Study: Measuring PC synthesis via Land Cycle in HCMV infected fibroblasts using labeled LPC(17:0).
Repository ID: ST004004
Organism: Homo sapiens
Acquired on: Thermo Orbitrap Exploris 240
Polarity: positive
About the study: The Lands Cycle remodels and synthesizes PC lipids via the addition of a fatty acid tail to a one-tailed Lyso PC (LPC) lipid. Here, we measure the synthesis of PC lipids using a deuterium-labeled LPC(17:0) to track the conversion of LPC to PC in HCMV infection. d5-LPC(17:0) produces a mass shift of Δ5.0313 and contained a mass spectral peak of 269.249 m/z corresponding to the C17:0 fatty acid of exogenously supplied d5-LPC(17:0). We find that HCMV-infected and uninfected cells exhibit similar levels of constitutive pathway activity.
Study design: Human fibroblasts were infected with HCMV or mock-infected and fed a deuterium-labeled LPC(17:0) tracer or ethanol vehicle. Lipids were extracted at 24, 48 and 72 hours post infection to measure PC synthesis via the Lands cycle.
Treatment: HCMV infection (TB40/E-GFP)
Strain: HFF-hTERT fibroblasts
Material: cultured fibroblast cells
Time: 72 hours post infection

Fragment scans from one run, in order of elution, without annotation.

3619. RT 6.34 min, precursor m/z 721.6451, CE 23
102.127:8 165.095:6 184.073:191 185.077:10 194.108:6 202.078:24 375.342:6 380.316:19 467.363:6 721.645:999

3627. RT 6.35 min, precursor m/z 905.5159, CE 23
184.073:25 202.078:45 283.019:639 286.991:50 312.986:22 623.503:162 645.485:453 663.497:29 905.509:999

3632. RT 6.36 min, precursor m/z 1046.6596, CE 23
884.605:6 1046.660:999

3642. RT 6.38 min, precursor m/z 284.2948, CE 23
202.078:10 284.295:999

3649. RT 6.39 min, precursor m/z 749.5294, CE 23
184.073:999 185.077:116 202.078:55

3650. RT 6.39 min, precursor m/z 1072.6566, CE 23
202.078:17 819.105:6 910.605:10 1054.647:21 1072.658:999

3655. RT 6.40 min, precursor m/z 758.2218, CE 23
149.045:86 167.055:78 184.073:468 202.078:218 207.999:331 221.084:237 225.043:80 239.095:177 281.051:375 293.782:39 295.103:83 299.062:999 341.019:135 355.070:511 355.096:47 359.029:411 399.008:54 403.695:42 415.037:508 429.089:653 452.309:44 475.265:66 487.422:48 503.108:619 519.289:53 550.492:55 573.487:134 617.516:105 638.445:46 641.419:42 677.554:47 678.556:52 699.457:62 700.417:61 700.488:481 700.549:49

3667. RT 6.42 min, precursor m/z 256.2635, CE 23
202.078:8 256.263:999

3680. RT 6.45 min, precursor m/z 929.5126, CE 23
202.078:12 286.990:238 647.257:8 929.513:999

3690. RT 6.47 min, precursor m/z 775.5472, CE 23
184.073:999 185.077:76 202.078:115 339.290:351 716.430:33

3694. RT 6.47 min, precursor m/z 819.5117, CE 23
184.074:24 202.078:15 463.219:9 481.231:8 700.488:5 819.513:999

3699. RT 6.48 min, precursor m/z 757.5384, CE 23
95.917:51 149.045:78 157.930:55 166.168:52 167.056:71 184.074:256 202.078:286 207.998:992 209.002:90 221.085:145 225.043:69 239.095:120 278.016:51 281.051:427 295.103:74 299.062:999 339.289:323 341.018:76 355.070:422 359.028:281 391.082:55 415.037:465 429.089:693 462.354:60 476.662:57 503.108:528 550.489:266 619.321:59 641.419:71 670.445:77 700.489:274

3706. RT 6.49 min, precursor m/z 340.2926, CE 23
340.294:90 340.358:999

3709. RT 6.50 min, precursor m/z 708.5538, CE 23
184.073:999 185.077:33 708.551:266

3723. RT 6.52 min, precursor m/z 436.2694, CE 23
56.031:792 67.890:871 72.937:788 349.989:999

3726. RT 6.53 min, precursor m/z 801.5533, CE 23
184.073:334 202.078:55 219.174:999

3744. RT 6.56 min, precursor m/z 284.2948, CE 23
284.294:999

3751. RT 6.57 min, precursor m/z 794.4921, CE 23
146.982:33 184.074:54 543.439:74 667.431:256 726.504:999 727.507:34 794.500:32

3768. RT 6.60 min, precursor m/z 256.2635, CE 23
256.263:999

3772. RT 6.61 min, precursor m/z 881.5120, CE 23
286.990:189 305.001:7 525.190:9 577.519:8 726.505:11 881.513:999

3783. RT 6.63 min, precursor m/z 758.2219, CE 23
86.096:38 149.045:129 164.008:156 167.056:82 184.073:719 185.076:51 207.998:228 221.085:123 225.044:79 239.095:203 281.051:326 295.102:60 299.062:999 339.289:177 340.293:96 341.019:130 355.070:399 359.028:309 415.037:371 429.089:602 475.006:40 503.108:558 573.487:51 574.490:49 595.466:45 617.454:422 617.516:99 679.395:42 697.540:42 698.478:41 700.491:65 715.430:391 726.506:44 739.529:80 740.530:50 758.230:69

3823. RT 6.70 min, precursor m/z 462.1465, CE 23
130.948:959 152.001:874 367.052:975 371.767:942 389.993:999

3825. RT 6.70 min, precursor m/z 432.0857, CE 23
73.047:146 91.057:116 149.045:63 151.042:32 167.055:60 169.052:34 342.018:67 343.015:121 344.016:262 360.029:248 361.026:415 362.026:999 363.024:36 432.087:871

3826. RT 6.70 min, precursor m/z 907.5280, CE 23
283.019:9 286.990:186 305.001:7 603.534:9 604.537:7 625.272:8 907.528:999

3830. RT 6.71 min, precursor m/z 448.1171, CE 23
73.047:175 91.057:142 92.057:31 149.045:88 150.045:32 151.042:32 167.055:73 169.052:31 342.017:60 343.016:118 344.016:252 359.029:58 360.029:270 361.026:468 362.026:999 432.087:409

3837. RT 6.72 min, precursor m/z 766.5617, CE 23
184.073:999 364.262:79 501.396:54 625.516:58

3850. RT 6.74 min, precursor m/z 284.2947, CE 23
284.295:999

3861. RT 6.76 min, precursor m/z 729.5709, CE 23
184.073:999 711.561:213

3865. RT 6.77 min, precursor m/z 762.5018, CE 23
184.073:92 577.519:999 621.487:422

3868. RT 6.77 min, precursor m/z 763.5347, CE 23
184.073:107 577.518:118 578.522:999 622.491:402

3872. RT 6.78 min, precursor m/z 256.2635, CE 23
256.263:999

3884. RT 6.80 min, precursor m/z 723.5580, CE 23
86.096:6 184.073:27 462.798:7 463.298:7 503.501:6 520.508:17 521.512:12 664.469:5 693.513:28 694.015:18 723.557:999

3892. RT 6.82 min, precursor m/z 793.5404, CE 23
184.073:216 542.489:50 666.483:499 725.556:999 726.559:42

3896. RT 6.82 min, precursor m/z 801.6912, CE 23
86.097:39 102.128:39 109.046:33 130.940:31 182.816:35 184.073:999 185.077:76 264.269:89 291.078:37 333.036:36 339.290:37 460.253:43 461.256:48 502.500:75 520.508:164 536.267:101 603.535:34 619.470:292 682.562:226 714.448:125 743.462:402 756.486:54 769.588:99

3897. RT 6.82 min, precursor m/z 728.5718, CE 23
86.096:81 146.982:134 184.073:999 209.074:33 523.471:54 543.495:35 544.497:53 545.453:218 545.503:90 668.489:119 669.444:294 669.495:315 710.564:848 711.560:345 728.580:185

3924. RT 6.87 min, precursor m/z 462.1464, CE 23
64.965:875 136.171:999 155.114:876 411.961:866

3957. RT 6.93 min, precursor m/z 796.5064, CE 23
146.982:35 184.073:69 545.454:57 669.446:276 728.519:999 729.525:32

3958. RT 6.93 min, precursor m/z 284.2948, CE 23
284.295:999

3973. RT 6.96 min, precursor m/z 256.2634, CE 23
256.186:8 256.263:999

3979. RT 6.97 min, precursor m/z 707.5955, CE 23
184.073:999 185.077:148
